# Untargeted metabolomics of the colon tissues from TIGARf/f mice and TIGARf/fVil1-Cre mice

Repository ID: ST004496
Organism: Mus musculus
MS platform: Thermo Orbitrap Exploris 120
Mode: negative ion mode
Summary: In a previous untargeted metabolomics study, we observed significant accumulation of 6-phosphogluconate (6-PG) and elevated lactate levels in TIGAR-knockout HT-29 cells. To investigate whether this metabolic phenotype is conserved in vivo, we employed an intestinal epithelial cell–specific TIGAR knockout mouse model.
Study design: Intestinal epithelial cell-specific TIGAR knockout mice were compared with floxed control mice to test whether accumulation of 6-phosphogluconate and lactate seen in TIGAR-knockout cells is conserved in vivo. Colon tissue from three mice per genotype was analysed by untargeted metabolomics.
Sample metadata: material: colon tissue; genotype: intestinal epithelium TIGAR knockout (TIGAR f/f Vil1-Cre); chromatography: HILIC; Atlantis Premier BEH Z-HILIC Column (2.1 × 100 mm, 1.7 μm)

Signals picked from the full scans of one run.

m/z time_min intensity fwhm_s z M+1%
403.0199 4.24 1.2e6 3 - -
410.9868 4.24 7.4e5 10 - -
813.0362 4.24 7.1e5 3 - -
616.0049 4.24 6.6e5 4 - -
766.0382 4.24 5.9e5 3 - -
904.0086 4.24 5.6e5 9 - -
684.0298 4.24 5.0e5 2 - -
591.0248 4.24 5.0e5 5 - -
75.7820 4.24 4.9e5 4 - -
534.0019 4.24 4.0e5 4 - -
181.0288 4.25 3.5e6 2 - -
698.0079 4.25 5.6e5 4 - -
774.0753 4.25 3.8e5 5 - -
896.0209 4.25 3.7e5 6 - -
574.9935 4.25 1.4e6 11 - -
249.0527 4.25 8.6e5 4 - -
738.9995 4.26 2.2e6 10 - -
656.9965 4.26 2.0e6 10 - -
509.0214 4.26 9.3e5 8 - -
529.0379 4.26 6.7e5 5 - -
821.0026 4.26 2.2e6 10 - -
732.0156 4.26 9.5e5 4 1 42
127.0013 4.26 9.0e5 5 - -
390.0001 4.26 5.4e5 12 - -
608.9911 4.26 3.6e5 3 - -
118.0510 4.27 2.9e6 1 - -
320.9970 4.27 8.9e5 8 - -
345.0150 4.27 8.1e5 9 - -
378.1036 4.27 4.6e5 2 - -
448.0366 4.27 3.8e5 4 - -
225.9945 4.27 5.7e5 9 - -
263.0125 4.27 4.1e5 5 - -
472.0034 4.28 4.9e5 7 - -
569.0052 4.28 4.4e5 4 - -
693.0437 4.28 4.0e5 3 - -
1026.0101 4.28 3.8e5 4 - -
651.0085 4.28 3.5e5 4 - -
423.1115 4.28 4.0e5 4 - -
343.1241 4.28 3.6e5 4 - -
447.0345 4.29 1.6e6 12 - -
365.0310 4.29 1.2e6 12 - -
307.9976 4.29 5.1e5 6 - -
341.1083 4.29 1.5e6 5 1 18
469.1201 4.29 3.9e5 4 - -
836.9761 4.30 5.1e5 4 - -
118.0510 4.30 2.5e6 2 - -
365.1349 4.30 1.1e6 4 - -
447.1382 4.31 4.8e5 5 - -
242.0799 4.31 3.8e5 5 - -
554.0068 4.31 4.5e5 2 - -
142.0203 4.33 3.5e6 3 1 2
754.9735 4.33 4.7e5 5 - -
130.0874 4.33 4.5e5 6 - -
202.0264 4.33 5.8e5 14 - -
143.9914 4.33 1.6e6 8 - -
203.0231 4.33 5.8e5 13 - -
281.2486 4.33 4.7e5 82 - -
146.9659 4.33 3.9e5 2 - -
672.9704 4.33 3.8e5 8 - -
118.0510 4.34 2.3e6 2 - -
85.0043 4.35 4.2e5 7 - -
156.9908 4.35 3.7e5 9 - -
124.0074 4.35 1.7e6 2 - -
164.0387 4.35 4.4e5 6 - -
146.9659 4.36 8.5e5 1 - -
162.0772 4.36 6.9e5 2 1 10
203.1037 4.36 8.2e5 4 1 9
129.0194 4.36 7.0e5 2 - -
195.0509 4.36 4.5e5 1 - -
119.9761 4.37 6.9e5 2 - -
114.0561 4.37 5.5e5 11 - -
201.0255 4.37 3.6e6 9 - -
200.0387 4.37 3.2e6 3 1 9
195.0510 4.38 2.4e6 1 - -
124.0074 4.38 2.0e6 3 - -
135.0299 4.38 1.3e6 1 - -
83.0251 4.38 1.2e6 5 - -
119.0170 4.38 9.6e5 5 1 6
134.0472 4.38 6.6e5 1 1 8
343.1239 4.38 5.8e5 3 - -
146.9660 4.38 1.2e6 2 - -
181.0718 4.38 4.5e5 2 - -
174.0408 4.39 9.6e5 2 - -
221.0307 4.39 9.0e5 4 - -
119.9761 4.39 7.6e5 5 - -
176.0281 4.39 4.6e5 1 - -
180.0666 4.39 3.7e5 4 - -
87.0087 4.39 9.1e5 1 - -
203.0285 4.40 1.0e6 5 - -
162.0772 4.40 8.8e5 5 - -
141.0188 4.40 5.1e5 1 - -
191.0197 4.40 4.7e5 3 - -
118.0510 4.40 3.4e6 1 - -
135.0299 4.40 2.4e6 2 1 5
147.0299 4.40 7.2e5 2 - -
134.0472 4.40 6.6e5 2 - -
154.0622 4.40 4.6e5 1 - -
71.0139 4.41 3.0e6 1 - -
177.0404 4.41 6.8e5 2 - -
239.0772 4.41 1.3e6 3 1 9
149.0455 4.41 5.0e5 3 - -
161.0455 4.41 5.0e5 5 - -
129.0194 4.42 1.7e6 3 - -
145.0619 4.42 1.4e6 1 - -
85.0295 4.42 1.0e6 3 - -
102.0197 4.42 6.2e5 3 - -
177.0405 4.42 8.9e5 3 - -
175.0194 4.42 7.9e5 1 - -
190.0357 4.42 7.5e5 3 - -
254.0882 4.42 4.7e5 2 - -
116.0070 4.42 1.9e6 1 - -
165.0404 4.43 2.0e6 4 - -
129.0194 4.43 1.8e6 1 - -
156.0279 4.43 1.6e6 4 1 7
127.0513 4.43 1.6e6 1 - -
147.0299 4.43 1.3e6 7 1 7
174.0171 4.43 7.8e5 4 - -
145.0143 4.43 3.9e5 5 - -
85.0295 4.44 1.8e6 1 - -
230.0394 4.44 1.0e6 3 - -
219.0317 4.44 5.5e5 4 - -
260.0024 4.44 5.3e5 6 - -
112.9881 4.44 5.1e5 3 - -
175.0195 4.44 2.7e6 3 - -
171.0387 4.44 6.4e5 3 - -
123.9021 4.44 4.1e5 3 - -
101.0244 4.45 3.7e6 2 - -
173.0092 4.45 2.8e6 4 - -
99.0088 4.45 1.6e6 6 - -
175.0173 4.45 1.2e6 4 - -
234.9915 4.45 1.1e6 3 - -
216.0364 4.45 6.4e5 4 - -
187.0977 4.45 4.7e5 2 - -
253.0021 4.45 4.4e5 4 - -
236.0048 4.45 4.1e5 1 - -
254.0154 4.45 3.9e5 3 - -
113.0244 4.45 3.3e6 1 - -
129.0194 4.45 2.7e6 6 1 6
83.0138 4.45 1.0e6 5 - -
130.0874 4.45 4.6e5 28 - -
168.9893 4.46 1.0e6 14 - -
242.0758 4.47 1.4e6 3 - -
73.0295 4.47 2.0e6 5 - -
163.0249 4.47 4.4e5 7 - -
85.0295 4.47 3.5e6 4 1 5
146.0652 4.47 2.5e6 2 - -
191.0197 4.47 2.2e6 5 - -
127.0037 4.47 2.1e6 4 - -
72.9931 4.47 1.9e6 4 - -
351.0563 4.47 4.1e5 2 - -
157.0142 4.47 3.9e5 4 - -
203.0866 4.48 2.8e6 5 - -
211.0013 4.48 1.3e6 4 - -
345.0868 4.48 1.1e6 3 - -
201.0710 4.48 1.1e6 5 - -
129.0387 4.48 3.9e5 5 - -
203.0741 4.48 3.6e5 4 - -
274.9501 4.48 3.5e5 3 - -
373.0383 4.48 2.5e6 3 1 14
152.9959 4.48 4.6e5 5 - -
421.0748 4.48 3.6e5 2 - -
541.0897 4.48 3.5e5 3 - -
358.0458 4.49 1.4e6 2 1 22
145.0650 4.49 9.3e5 3 - -
571.0530 4.49 4.0e5 2 - -
146.0652 4.49 3.5e6 2 - -
343.0753 4.49 2.2e6 4 1 13
133.0143 4.49 9.0e5 4 - -
389.0123 4.49 4.5e5 3 - -
511.1268 4.49 4.0e5 4 - -
109.0408 4.50 2.4e6 3 - -
131.0350 4.50 7.2e5 5 - -
349.0577 4.50 6.0e5 1 - -
620.3099 4.50 5.2e5 4 2 88
679.1782 4.50 4.3e5 2 - -
141.0170 4.50 3.2e6 2 - -
125.0357 4.51 4.4e5 4 - -
329.0869 4.51 1.3e6 4 1 14
146.0589 4.51 7.6e5 4 - -
101.0720 4.51 7.0e5 4 - -
201.0212 4.51 5.5e5 6 - -
84.0455 4.51 4.9e5 2 - -
395.1155 4.51 4.4e5 4 - -
481.1638 4.52 1.4e6 3 1 27
649.2151 4.52 6.6e5 2 1 30
257.0780 4.52 4.6e5 2 - -
817.2657 4.52 4.2e5 2 - -
497.1377 4.52 4.1e5 2 - -
665.1890 4.52 4.0e5 2 - -
487.1778 4.52 9.2e5 2 1 23
247.1299 4.52 4.1e5 4 - -
563.1668 4.52 3.6e5 2 - -
227.0649 4.53 2.5e6 6 - -
176.0282 4.53 2.6e6 1 - -
147.0299 4.53 1.2e6 1 - -
83.0251 4.53 7.0e5 3 - -
134.0472 4.53 6.6e5 7 - -
168.0778 4.53 5.2e5 3 - -
112.0517 4.54 3.7e6 5 - -
167.0438 4.54 5.7e5 4 - -
333.0916 4.54 4.7e5 3 1 16
146.9660 4.54 3.9e5 2 - -
471.1829 4.55 2.3e6 3 1 17
147.0299 4.55 2.0e6 1 - -
322.1133 4.55 1.1e6 3 - -
321.0828 4.55 7.2e5 5 1 15
239.0398 4.55 5.7e5 3 - -
388.1091 4.55 5.2e5 2 1 21
162.0772 4.55 4.8e5 4 - -
131.0462 4.56 1.9e6 1 - -
75.0088 4.56 1.3e6 5 - -
203.0231 4.56 4.6e5 6 - -
152.9958 4.56 4.5e5 1 - -
223.0200 4.56 3.6e5 4 - -
168.0431 4.56 6.8e5 1 - -
113.0357 4.57 3.6e6 1 - -
325.1140 4.57 2.7e6 3 1 14
118.0510 4.57 1.2e6 6 - -
402.1642 4.57 1.2e6 4 1 13
134.0472 4.57 6.5e5 6 - -
168.0778 4.57 5.7e5 4 - -
242.0712 4.57 5.6e5 2 - -
156.9909 4.57 4.1e5 6 - -
234.0255 4.57 4.1e5 4 - -
737.2262 4.57 3.8e5 3 - -
191.0197 4.57 3.5e6 5 - -
129.0194 4.57 3.1e6 4 - -
299.0973 4.57 2.1e6 3 1 15
135.0299 4.57 1.7e6 2 - -
457.1672 4.57 1.0e6 2 1 16
277.1405 4.58 7.2e5 3 1 20
137.0357 4.58 3.7e5 4 - -
175.0249 4.59 2.4e6 2 - -
348.0865 4.59 6.1e5 4 1 14
195.0510 4.59 3.7e6 5 - -
272.0864 4.59 1.6e6 4 1 9
305.1355 4.59 1.4e6 7 1 15
216.0238 4.59 1.1e6 4 - -
430.1563 4.59 5.8e5 2 - -
213.0493 4.59 4.6e5 4 - -
111.0200 4.59 4.2e5 7 - -
87.0087 4.60 2.0e6 3 - -
912.3254 4.60 7.9e5 4 1 35
671.1965 4.60 4.6e5 4 - -
398.1193 4.60 2.0e6 5 1 13
152.9958 4.60 1.4e6 5 - -
162.0772 4.60 1.0e6 5 1 9
70.0298 4.60 6.3e5 4 - -
95.0251 4.61 1.7e6 3 - -
133.0143 4.61 1.3e6 5 - -
171.0064 4.61 1.3e6 5 - -
299.1015 4.61 2.3e6 3 1 12
201.0255 4.61 1.9e6 2 - -
655.2229 4.61 1.3e6 4 - -
319.0912 4.61 1.1e6 5 1 15
428.1088 4.61 8.7e5 4 1 14
201.0710 4.61 5.3e5 4 - -
302.1011 4.61 3.6e5 4 - -
168.0431 4.61 1.6e6 4 - -
203.0866 4.61 1.1e6 4 - -
78.9582 4.61 5.5e5 4 - -
346.1266 4.61 5.0e5 4 - -
645.2518 4.61 5.0e5 3 - -
902.3542 4.61 3.6e5 3 1 45
770.3011 4.61 3.5e5 3 1 25
78.9590 4.62 1.4e6 4 - -
257.0431 4.62 9.3e5 4 - -
243.0769 4.62 8.0e5 4 1 16
114.0561 4.62 7.2e5 11 - -
618.2407 4.62 6.3e5 3 - -
202.0788 4.62 1.9e6 4 - -
72.0091 4.62 1.4e6 4 - -
875.3434 4.62 6.1e5 2 1 36
520.1225 4.62 3.9e5 4 - -
71.0138 4.63 1.2e6 4 - -
186.0383 4.63 6.7e5 2 - -
456.1038 4.63 4.6e5 3 - -
88.0404 4.63 3.7e6 5 - -
99.0088 4.63 1.2e6 4 - -
784.1497 4.63 9.4e5 6 1 35
448.1222 4.63 4.4e5 4 - -
281.0868 4.64 1.2e6 4 1 12
189.0129 4.64 1.2e6 2 - -
247.0338 4.64 5.1e5 2 - -
195.0510 4.64 2.9e6 2 - -
111.0088 4.64 1.2e6 4 - -
102.0561 4.64 1.0e6 4 - -
187.1088 4.65 4.9e5 5 - -
173.0932 4.65 4.2e5 7 - -
145.0619 4.65 1.1e6 3 - -
245.1143 4.65 5.0e5 7 1 14
196.0285 4.65 3.9e5 4 - -
226.0333 4.65 3.5e5 2 - -
189.0129 4.66 1.4e6 2 - -
256.0439 4.66 8.5e5 2 - -
307.0671 4.66 5.9e5 5 - -
446.1512 4.66 6.9e5 2 1 18
131.0463 4.67 1.0e6 1 - -
201.0255 4.67 2.3e6 6 - -
96.9696 4.67 7.9e5 4 - -
101.0244 4.68 3.6e6 1 - -
119.0350 4.68 8.5e5 4 - -
161.0455 4.68 2.9e6 1 - -
131.0463 4.68 7.4e5 4 - -
83.0138 4.69 3.4e6 2 - -
73.0295 4.69 7.3e5 2 - -
112.0517 4.70 3.4e6 5 - -
88.0404 4.70 3.3e6 4 - -
134.0472 4.70 6.0e5 2 - -
330.0807 4.70 4.4e5 4 - -
404.1042 4.70 1.4e6 4 1 15
98.0611 4.70 4.7e5 3 - -
377.0851 4.70 4.5e5 4 1 19
75.0088 4.71 3.1e6 2 - -
117.0195 4.71 2.3e6 1 - -
119.0350 4.71 2.2e6 2 - -
159.0299 4.71 9.4e5 2 - -
533.1359 4.71 9.3e5 3 1 16
253.0565 4.71 3.7e5 4 - -
390.1013 4.71 6.4e5 4 - -
195.0510 4.72 3.3e6 4 - -
117.0193 4.72 3.2e6 2 - -
74.0248 4.72 3.2e6 4 - -
154.0625 4.72 2.4e6 1 - -
170.0459 4.72 2.1e6 3 1 9
103.0037 4.72 1.3e6 5 - -
220.0827 4.72 1.1e6 2 - -
209.0303 4.72 8.1e5 4 - -
341.0291 4.72 5.6e5 2 - -
169.0118 4.72 3.5e5 4 - -
130.9986 4.72 6.7e5 5 - -
72.9931 4.72 6.5e5 4 - -
145.0143 4.72 5.1e5 7 - -
203.0822 4.72 4.2e5 3 - -
290.0882 4.73 3.4e6 4 1 16
154.0622 4.73 2.6e6 5 - -
88.0405 4.73 2.4e6 1 - -
215.0328 4.73 1.9e6 4 1 8
125.0245 4.73 1.2e6 4 - -
225.0616 4.73 9.3e5 4 - -
173.0091 4.73 6.2e5 4 - -
177.0405 4.73 1.7e6 3 - -
141.0193 4.73 1.2e6 3 - -
97.0295 4.73 6.5e5 4 - -
162.0772 4.73 6.2e5 3 - -
367.1048 4.73 6.0e5 3 - -
222.0619 4.73 5.1e5 3 - -
75.0088 4.74 3.5e6 3 - -
159.0299 4.74 2.0e6 2 - -
203.0866 4.74 1.5e6 3 - -
201.0710 4.74 8.1e5 3 - -
113.0245 4.74 4.7e5 3 - -
202.0788 4.74 2.4e6 4 - -
73.0295 4.74 1.5e6 4 - -
305.0232 4.74 3.8e5 2 - -
214.0486 4.75 1.5e6 3 1 7
100.0121 4.75 4.8e5 5 - -
281.0279 4.75 1.0e6 7 - -
405.0282 4.75 5.3e5 6 - -
90.0278 4.75 3.5e5 8 - -
261.0286 4.75 1.2e6 3 - -
201.0255 4.76 2.1e6 17 - -
134.0472 4.76 9.1e5 1 - -
183.9864 4.76 8.6e5 4 1 7
213.9969 4.76 6.3e5 8 - -
343.0277 4.76 6.2e5 5 1 18
234.9837 4.76 4.2e5 7 - -
251.0174 4.76 4.0e5 5 1 14
277.0565 4.77 9.3e5 4 - -
275.9973 4.77 3.7e5 7 - -
168.9894 4.78 8.9e5 2 - -
134.0473 4.78 7.6e5 3 - -
112.0517 4.78 3.5e6 3 - -
88.0404 4.78 3.1e6 4 - -
111.0088 4.78 2.2e6 2 - -
116.0717 4.78 6.5e5 6 - -
83.0138 4.79 1.3e6 2 - -
141.0170 4.79 3.4e6 7 - -
183.9863 4.79 1.0e6 2 - -
183.9863 4.81 7.5e5 2 - -
417.5709 4.81 6.1e5 6 2 32
74.0248 4.82 1.2e6 5 - -
111.0088 4.82 1.2e6 4 - -
146.9660 4.82 8.3e5 4 - -
200.0563 4.82 3.9e5 1 - -
83.0138 4.83 8.8e5 4 - -
75.0088 4.83 5.7e5 2 - -
73.0295 4.84 5.1e5 4 - -
280.0287 4.84 4.7e5 10 - -
196.0544 4.84 4.5e5 6 - -
85.0295 4.84 1.1e6 2 - -
71.0139 4.85 1.1e6 2 - -
161.0456 4.85 1.1e6 3 - -
264.1089 4.85 6.8e5 4 1 14
320.0923 4.85 4.0e5 4 1 13
128.0354 4.85 3.7e5 2 - -
85.0295 4.85 1.1e6 2 - -
321.1304 4.85 5.1e5 4 1 15
274.1773 4.86 1.2e6 4 1 14
116.0717 4.86 3.6e5 2 - -
